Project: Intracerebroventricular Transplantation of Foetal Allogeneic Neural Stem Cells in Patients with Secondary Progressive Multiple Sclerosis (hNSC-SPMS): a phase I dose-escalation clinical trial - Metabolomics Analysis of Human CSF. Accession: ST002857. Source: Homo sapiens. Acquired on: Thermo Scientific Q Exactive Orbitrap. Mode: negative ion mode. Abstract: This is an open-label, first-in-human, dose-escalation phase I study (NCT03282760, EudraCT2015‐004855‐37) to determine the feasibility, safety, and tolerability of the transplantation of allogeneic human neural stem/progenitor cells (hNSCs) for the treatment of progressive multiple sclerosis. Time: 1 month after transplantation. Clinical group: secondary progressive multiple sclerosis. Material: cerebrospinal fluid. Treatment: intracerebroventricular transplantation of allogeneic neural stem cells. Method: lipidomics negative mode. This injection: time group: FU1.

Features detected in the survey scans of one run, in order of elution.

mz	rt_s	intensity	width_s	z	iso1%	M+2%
222.6782	216	1.1e4	5	-	-	-
439.1536	216	8.0e3	4	-	-	-
208.0975	216	9.1e3	7	-	-	-
283.1921	216	6.9e3	6	-	-	-
152.0820	217	1.2e4	36	-	-	-
279.2334	217	8.9e3	15	-	-	-
189.1028	217	8.8e3	6	-	-	-
207.0876	218	9.9e3	20	-	-	-
240.1355	218	7.5e3	2	-	-	-
148.0507	218	1.0e4	14	-	-	-
779.5180	219	1.2e4	10	-	-	-
162.0664	219	8.8e3	6	-	-	-
617.4831	219	5.3e4	15	1	48	18
223.3767	219	1.8e4	5	-	-	-
250.1451	220	9.8e3	9	-	-	-
239.2016	220	9.5e3	26	-	-	-
184.1337	220	9.3e3	9	-	-	-
655.5528	220	1.6e4	5	1	46	-
425.3640	220	9.1e3	5	-	-	-
438.1776	220	8.3e3	5	-	-	-
227.1288	220	8.0e3	5	-	-	-
243.1352	221	1.1e4	25	-	-	-
520.1041	221	6.4e3	2	-	-	-
215.1287	221	1.2e4	13	-	-	-
756.5299	221	1.1e4	6	-	-	-
187.1334	221	1.1e4	17	-	-	-
179.0561	221	9.2e3	10	-	-	-
274.1665	221	9.1e3	10	-	-	-
501.0882	221	9.7e3	7	-	-	-
719.1500	221	7.8e3	3	-	-	-
180.0772	221	6.2e3	2	-	-	-
779.5727	222	1.2e4	11	-	-	-
199.0973	222	9.2e3	13	-	-	-
202.1444	222	7.4e3	3	-	-	-
702.5458	222	3.1e4	15	1	48	-
755.5280	222	1.8e4	14	-	-	-
683.5842	223	1.6e4	5	-	-	-
605.4467	223	1.3e4	15	-	-	-
423.1929	223	8.9e3	7	-	-	-
478.2943	223	8.2e3	7	-	-	-
310.1780	223	7.1e3	4	-	-	-
782.5474	223	2.1e4	16	1	59	-
683.1727	223	9.4e3	4	-	-	-
292.2037	223	8.6e3	4	-	-	-
701.5441	223	6.3e4	16	-	-	-
719.3442	223	1.1e4	14	-	-	-
231.9434	223	9.0e3	2	-	-	-
257.1761	223	8.8e3	8	-	-	-
184.1337	223	8.2e3	3	-	-	-
204.1238	223	7.9e3	4	-	-	-
245.1508	223	7.8e3	4	-	-	-
197.1542	223	7.3e3	4	-	-	-
548.4250	223	7.0e3	5	-	-	-
673.5639	224	1.3e4	8	-	-	-
195.0771	224	1.2e4	52	-	-	-
146.0813	224	1.2e4	42	-	-	-
231.1432	224	1.1e4	36	-	-	-
757.5267	224	1.0e4	9	-	-	-
147.0554	224	8.2e3	3	-	-	-
148.0507	224	8.0e3	6	-	-	-
473.2185	224	7.5e3	5	-	-	-
674.5677	225	9.8e3	4	-	-	-
175.0969	225	7.9e3	7	-	-	-
747.5466	225	3.3e4	15	-	-	-
704.5990	225	2.4e4	15	-	-	-
764.5353	225	1.2e4	13	-	-	-
680.5505	225	2.7e4	14	-	-	-
763.5634	225	2.0e4	16	-	-	-
139.0502	225	9.4e3	6	-	-	-
192.1024	225	8.8e3	3	-	-	-
690.5820	226	1.7e4	16	-	-	-
397.3327	226	9.5e3	5	-	-	-
243.1603	226	7.8e3	3	-	-	-
704.5693	226	7.1e4	17	1	55	18
748.5489	226	2.0e4	16	1	47	-
197.1179	226	8.5e3	4	-	-	-
140.0819	227	6.7e3	3	-	-	-
167.1182	227	6.6e3	3	-	-	-
689.5823	227	5.1e4	14	-	-	-
762.5638	227	4.0e4	13	-	-	-
187.1082	227	9.1e3	16	-	-	-
183.1384	227	7.4e3	11	-	-	-
681.5503	227	6.9e3	7	-	-	-
223.3763	228	1.5e4	6	-	-	-
845.6377	228	1.3e4	16	-	-	-
822.6507	228	1.2e4	17	-	-	-
469.0296	228	9.7e3	4	-	-	-
162.0188	228	9.0e3	24	-	-	-
455.1662	228	7.8e3	4	-	-	-
737.5175	228	1.6e4	11	1	49	-
242.1399	228	1.1e4	30	-	-	-
202.0982	228	7.2e3	5	-	-	-
761.5614	229	6.8e4	15	-	-	-
449.0618	229	8.1e3	4	-	-	-
330.2919	229	7.9e3	2	-	-	-
283.2285	229	9.4e3	7	-	-	-
367.3586	229	8.0e3	6	-	-	-
202.0291	229	1.2e4	6	-	-	-
454.1725	229	1.0e4	4	-	-	-
503.2031	229	8.6e3	3	-	-	-
